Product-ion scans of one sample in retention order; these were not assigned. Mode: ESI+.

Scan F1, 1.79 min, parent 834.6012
Mass          norm. int.
===========================
746.560       1000
547.331       163
635.383       95
133.086       36
177.111       33
525.367       20
729.532       12
221.137       11
544.337       10
817.586       10

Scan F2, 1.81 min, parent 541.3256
Mass          norm. int.
===========================
429.319       1000
504.346       214
104.107       147
541.329       112
184.073       102
475.212       80
504.276       59
339.288       52
523.357       50
505.346       39
339.222       35
522.354       30
240.099       30
363.312       26

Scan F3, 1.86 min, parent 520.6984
Mass          norm. int.
===========================
184.073       1000
510.354       850
502.330       135
492.348       64
104.108       62
461.256       59
124.999       45
475.211       45
496.342       21
401.196       18
504.345       17
518.676       14
460.251       14
327.289       12

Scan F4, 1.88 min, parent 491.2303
Mass          norm. int.
===========================
480.307       1000
339.288       679
435.169       679
229.002       269
462.295       228
183.040       127
491.227       91
308.293       67
165.030       60
379.105       45
419.253       37
117.010       27
147.020       23
159.022       17

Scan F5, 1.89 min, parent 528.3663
Mass          norm. int.
===========================
528.363       1000
469.290       358
435.168       203
480.308       177
339.288       124
487.202       57
229.003       55
104.107       48
425.262       40
462.301       29
491.231       28
179.028       20
183.041       19
345.297       15

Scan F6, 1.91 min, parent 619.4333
Mass          norm. int.
===========================
619.439       1000
614.480       476
415.254       136
614.182       36
555.167       17
177.111       15
597.458       14
133.085       12
327.200       9
371.231       8
560.168       7

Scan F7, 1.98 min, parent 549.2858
Mass          norm. int.
===========================
473.264       1000
532.337       997
184.073       308
531.365       144
327.289       117
185.077       76
104.107       68
532.386       66
490.240       64
532.276       51
59.062        39
146.981       29
119.086       22
489.243       19

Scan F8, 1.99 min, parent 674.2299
Mass          norm. int.
===========================
591.387       1000
614.179       933
616.176       526
674.225       158
549.372       112
184.073       46
557.162       33
549.304       31
555.169       30
614.329       28
532.339       21
591.327       13
473.257       13
531.364       11

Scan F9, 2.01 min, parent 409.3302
Mass          norm. int.
===========================
409.331       1000
163.075       164
149.021       159
257.187       159
151.075       136
307.230       133
205.123       127
150.030       121
165.088       119
265.176       105
279.194       99
177.088       88
57.074        87
191.104       77

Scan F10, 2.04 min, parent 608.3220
Mass          norm. int.
===========================
608.323       1000
548.371       557
548.308       217
184.073       101
492.277       72
489.234       60
531.276       60
530.360       56
463.214       34
104.107       29
451.214       19
216.978       13
481.221       11
549.379       10

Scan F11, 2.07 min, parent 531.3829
Mass          norm. int.
===========================
531.386       1000
119.085       177
516.362       75
133.064       39
457.290       38
397.197       22
411.181       19
263.127       18
472.289       14
307.117       13
529.688       9
243.102       7
235.147       7

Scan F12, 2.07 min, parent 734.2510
Mass          norm. int.
===========================
616.176       1000
531.386       405
674.229       201
531.272       107
734.253       70
676.232       40
656.166       31
531.167       13
532.337       13
630.308       12
617.183       11
557.163       10

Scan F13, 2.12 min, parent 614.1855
Mass          norm. int.
===========================
589.326       1000
614.181       365
532.340       50
555.167       41
415.255       29
473.261       17
597.459       16
554.264       15
451.215       15
531.276       10

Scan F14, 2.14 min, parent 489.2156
Mass          norm. int.
===========================
377.092       1000
489.217       625
487.361       485
433.154       459
321.028       394
443.334       185
147.019       123
165.031       74
175.016       32
241.062       28
487.238       25
438.381       19
437.147       14
254.982       12

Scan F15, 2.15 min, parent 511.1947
Mass          norm. int.
===========================
511.199       1000
184.073       415
455.136       307
377.091       244
489.216       164
493.349       152
321.029       125
185.076       107
433.154       104
104.107       65
487.355       23
124.999       22
473.150       20
328.293       20

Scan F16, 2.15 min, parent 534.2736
Mass          norm. int.
===========================
433.155       1000
534.275       532
511.358       271
377.092       182
511.199       142
321.030       66
489.217       61
455.136       56
244.996       50
184.073       36
493.348       26
478.214       14
510.357       14
475.270       13

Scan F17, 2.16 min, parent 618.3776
Mass          norm. int.
===========================
618.379       1000
569.230       271
88.113        245
531.273       29
559.169       25
433.155       15
569.419       9
119.085       9
534.275       9
616.395       7
558.164       7
397.202       7
511.197       6
88.075        6

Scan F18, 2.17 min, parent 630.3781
Mass          norm. int.
===========================
618.378       1000
630.380       619
618.181       378
531.273       146
559.169       63
569.227       61
119.085       54
100.112       30
397.200       28
263.128       23
133.065       13
570.171       12
307.119       11
500.151       11

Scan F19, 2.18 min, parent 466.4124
Mass          norm. int.
===========================
433.153       1000
377.091       447
321.029       268
466.409       232
244.995       118
271.205       88
239.149       81
335.173       72
215.144       68
223.051       58
449.362       48
279.120       46
147.018       40
165.030       39

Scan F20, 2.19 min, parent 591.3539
Mass          norm. int.
===========================
553.253       1000
556.265       787
59.062        343
531.165       119
532.276       91
556.444       87
60.066        47
556.356       41
556.393       39
531.277       37
119.083       37
514.241       29
533.278       28
415.324       28

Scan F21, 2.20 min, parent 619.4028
Mass          norm. int.
===========================
591.333       1000
88.112        232
553.256       117
556.269       94
532.274       71
89.114        55
531.274       52
560.179       42
119.086       37
556.400       32
531.167       31
591.448       30
556.445       26
589.471       22

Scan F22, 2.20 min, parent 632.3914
Mass          norm. int.
===========================
632.391       1000
619.376       918
619.183       307
591.333       282
102.127       251
615.182       89
616.177       61
531.268       54
560.166       51
619.431       48
619.230       41
101.107       39
532.274       33
557.180       30

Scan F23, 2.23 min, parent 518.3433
Mass          norm. int.
===========================
399.307       1000
459.247       410
509.379       206
509.222       127
509.183       67
104.108       58
313.274       43
377.263       40
492.225       37
377.321       37
146.981       36
501.214       34
509.266       28
509.347       28

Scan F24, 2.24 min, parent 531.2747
Mass          norm. int.
===========================
184.073       1000
531.273       582
119.085       414
524.371       267
133.064       63
397.199       55
506.361       53
124.999       49
411.176       37
472.307       32
307.118       31
263.125       26
341.308       24
342.309       23

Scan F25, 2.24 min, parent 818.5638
Mass          norm. int.
===========================
716.552       1000
818.557       550
503.307       164
536.372       67
531.274       37
459.281       19
177.111       19
531.389       18
133.085       16
616.177       15
716.449       13
546.351       12
699.524       11
506.290       10

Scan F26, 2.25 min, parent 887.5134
Mass          norm. int.
===========================
818.561       1000
716.552       644
399.307       447
503.304       91
887.519       64
562.323       52
506.291       28
546.355       24
536.370       24
818.421       23
503.242       17
465.224       16
477.224       15
524.365       15

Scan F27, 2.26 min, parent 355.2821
Mass          norm. int.
===========================
355.281       1000
331.215       216
313.205       153
295.195       34
337.272       31
245.226       29
263.236       27
163.150       10
274.273       8
330.169       8
257.226       7
349.224       7
133.102       6
121.100       5

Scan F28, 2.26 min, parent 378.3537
Mass          norm. int.
===========================
355.281       1000
331.216       219
313.206       115
378.359       51
337.270       39
263.237       31
373.261       20

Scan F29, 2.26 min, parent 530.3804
Mass          norm. int.
===========================
530.379       1000
471.304       281
355.282       245
378.270       192
341.303       129
347.314       55
331.215       46
378.359       38
274.273       37
313.205       23
86.095        15
378.299       13
149.017       13
131.007       11

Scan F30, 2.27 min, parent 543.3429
Mass          norm. int.
===========================
530.378       1000
471.304       408
341.305       202
378.271       115
355.283       84
347.312       60
274.274       50
240.103       43
331.218       29
285.283       25
104.107       16
484.245       15
506.365       12

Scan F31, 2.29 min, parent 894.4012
Mass          norm. int.
===========================
894.402       1000
656.170       674
617.180       430
677.480       216
672.526       71
638.159       53
594.169       50
616.176       44
558.168       30
521.140       27
677.241       21
626.158       17
612.176       14
672.419       11

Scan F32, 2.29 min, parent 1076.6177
Mass          norm. int.
===========================
656.169       1000
894.400       708
546.352       264
1076.622      112
617.175       98
594.171       71
521.143       59
677.476       52
626.157       43
612.177       29
487.283       23
616.175       18
672.520       15
498.155       15

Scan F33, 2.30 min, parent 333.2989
Mass          norm. int.
===========================
151.095       1000
150.060       171
251.175       161
149.053       155
298.175       132
292.122       130
240.101       118
315.267       90
273.168       84
244.101       79
242.132       79
133.083       59
302.246       44
250.086       40

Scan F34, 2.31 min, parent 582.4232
Mass          norm. int.
===========================
524.371       1000
184.073       235
582.423       106
506.360       43

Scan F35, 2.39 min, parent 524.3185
Mass          norm. int.
===========================
506.361       1000
184.073       858
104.108       221
341.306       167
522.699       108
125.000       107
258.111       77
447.288       67
86.098        59
184.960       44
166.062       30
60.083        23
184.851       16
163.015       12

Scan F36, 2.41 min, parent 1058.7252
Mass          norm. int.
===========================
1047.736      1000
524.371       378
1058.725      303
1048.736      152
546.353       64
506.361       31
525.373       23
627.470       20
184.073       19
538.385       13

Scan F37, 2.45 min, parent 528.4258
Mass          norm. int.
===========================
184.072       1000
186.077       954
185.076       684
510.371       654
509.369       639
526.375       413
187.081       262
508.377       142
524.368       138
104.108       110
507.365       101
343.311       96
471.303       95
451.300       86

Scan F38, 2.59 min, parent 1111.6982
Mass          norm. int.
===========================
581.244       1000
546.354       532
525.182       462
637.307       381
393.088       155
1111.707      135
337.025       132
469.120       101
487.282       18
239.047       14

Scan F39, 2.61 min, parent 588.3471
Mass          norm. int.
===========================
531.275       1000
576.332       538
588.342       377
397.205       102
263.127       91
411.180       75
576.408       71
529.270       60
307.118       36
235.146       23
184.075       22
119.085       16
219.174       14
532.310       14

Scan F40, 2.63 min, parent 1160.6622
Mass          norm. int.
===========================
524.372       1000
581.243       193
1160.669      164
637.307       82
525.181       79
337.024       33
393.086       29
469.117       21
525.374       18
506.361       15

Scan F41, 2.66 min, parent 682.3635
Mass          norm. int.
===========================
682.364       1000
659.288       309
637.305       168
581.241       76
525.179       15
660.290       6

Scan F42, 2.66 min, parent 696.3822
Mass          norm. int.
===========================
637.306       1000
682.361       791
59.062        586
581.243       507
638.314       172
659.283       80
60.082        80
582.250       75
694.138       63
525.186       50
525.171       46
635.290       39
682.405       39
654.164       38

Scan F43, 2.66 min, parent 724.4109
Mass          norm. int.
===========================
724.411       1000
88.113        237
696.365       156
695.359       62
637.307       48
581.240       22
682.359       11
638.314       9
88.076        7
525.182       6
722.092       6
582.237       5

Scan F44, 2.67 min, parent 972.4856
Mass          norm. int.
===========================
637.304       1000
654.332       354
638.311       267
972.484       216
581.243       160
655.337       78
582.247       28
525.179       21
635.266       13

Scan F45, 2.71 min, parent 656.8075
Mass          norm. int.
===========================
639.313       1000
640.315       533
637.305       500
583.249       435
581.241       185
584.252       159
582.246       120
638.309       113
531.272       104
527.186       99
654.332       65
526.184       48
525.180       41
616.178       31

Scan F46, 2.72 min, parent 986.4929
Mass          norm. int.
===========================
637.306       1000
682.364       989
654.331       244
659.287       180
638.309       172
683.366       164
581.243       158
639.313       133
583.250       110
640.314       96
584.250       53
582.245       50
660.292       45
656.812       45

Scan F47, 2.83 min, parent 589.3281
Mass          norm. int.
===========================
589.328       1000
59.062        325
531.275       242
576.332       90
263.128       23
411.181       20
397.201       18
576.397       18
119.085       11
133.065       7
307.116       6

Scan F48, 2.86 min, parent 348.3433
Mass          norm. int.
===========================
325.271       1000
348.344       440
313.272       181
331.281       127
239.244       85
325.195       60
113.057       38
288.240       37
331.259       30
201.108       30
303.286       29
239.233       29
280.095       26
306.232       22

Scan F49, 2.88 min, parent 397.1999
Mass          norm. int.
===========================
397.204       1000
339.290       924
357.299       875
265.251       792
119.085       787
247.240       373
263.124       351
133.064       270
135.079       199
283.259       187
348.343       157
352.327       113
380.337       94
253.104       76

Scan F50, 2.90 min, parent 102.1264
Mass          norm. int.
===========================
60.046        1000
102.128       987
60.083        273

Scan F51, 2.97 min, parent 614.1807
Mass          norm. int.
===========================
614.181       1000
538.385       457
560.367       450
501.294       222
555.169       162
520.376       34
554.252       25
560.132       21
554.160       18
536.664       15
355.315       15
146.979       10
496.156       10
569.377       9

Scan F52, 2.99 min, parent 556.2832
Mass          norm. int.
===========================
539.255       1000
539.392       896
159.080       324
184.073       192
483.191       94
521.373       90
556.279       76
175.014       64
373.099       61
231.079       59
371.103       50
468.349       45
131.087       42
538.380       37

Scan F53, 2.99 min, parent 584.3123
Mass          norm. int.
===========================
539.255       1000
539.390       464
584.316       329
159.080       280
556.269       136
483.191       135
556.442       91
371.100       70
231.081       62
253.125       58
175.015       57
357.065       52
556.459       48
556.376       43

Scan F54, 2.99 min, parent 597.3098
Mass          norm. int.
===========================
539.256       1000
597.307       731
584.314       426
539.391       350
59.062        176
483.193       136
159.080       105
231.075       63
556.453       60
584.479       57
537.279       47
556.264       44
357.075       38
584.423       37

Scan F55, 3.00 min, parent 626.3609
Mass          norm. int.
===========================
616.177       1000
557.164       188
626.359       100
498.151       29
88.113        25

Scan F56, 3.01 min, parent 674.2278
Mass          norm. int.
===========================
616.175       1000
614.182       809
626.361       245
557.164       183
674.231       83
555.165       30
496.148       21
614.305       14
143.115       13
497.151       12
144.114       12
184.073       10
626.420       10

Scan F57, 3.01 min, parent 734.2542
Mass          norm. int.
===========================
616.176       1000
614.182       399
674.227       172
656.171       89
676.229       58
557.163       35
626.363       27
617.178       26
674.174       23
555.166       20
674.502       19
674.419       16
692.137       15
674.380       13

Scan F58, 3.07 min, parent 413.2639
Mass          norm. int.
===========================
284.295       1000
413.264       627
397.204       105
276.257       96
284.323       73
397.236       58
397.277       38
397.369       38
379.389       37
331.320       18

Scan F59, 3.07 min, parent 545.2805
Mass          norm. int.
===========================
531.274       1000
435.168       159
263.127       105
397.199       85
229.001       70
411.182       69
545.279       68
119.086       62
183.040       37
133.065       34
307.118       33
235.147       25
529.574       23
531.324       21

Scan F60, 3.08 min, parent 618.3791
Mass          norm. int.
===========================
553.256       1000
589.328       702
618.376       634
88.113        402
531.275       225
559.170       127
553.408       45
119.087       41
88.077        40
161.133       36
435.167       32
263.131       32
545.278       30
551.486       24

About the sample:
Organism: Mus musculus
Study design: Mouse dams were fed control, Mediterranean or Western high-fat diets, with or without bisphenol A, before and during pregnancy and lactation. Offspring were weaned onto control diet and their plasma was profiled by untargeted LC-MS at 10 months. The study asks whether prenatal diet affects metabolic programming.
Treatment: maternal Mediterranean high-fat diet, no BPA
Material: plasma
Time: 10 months
Dataset: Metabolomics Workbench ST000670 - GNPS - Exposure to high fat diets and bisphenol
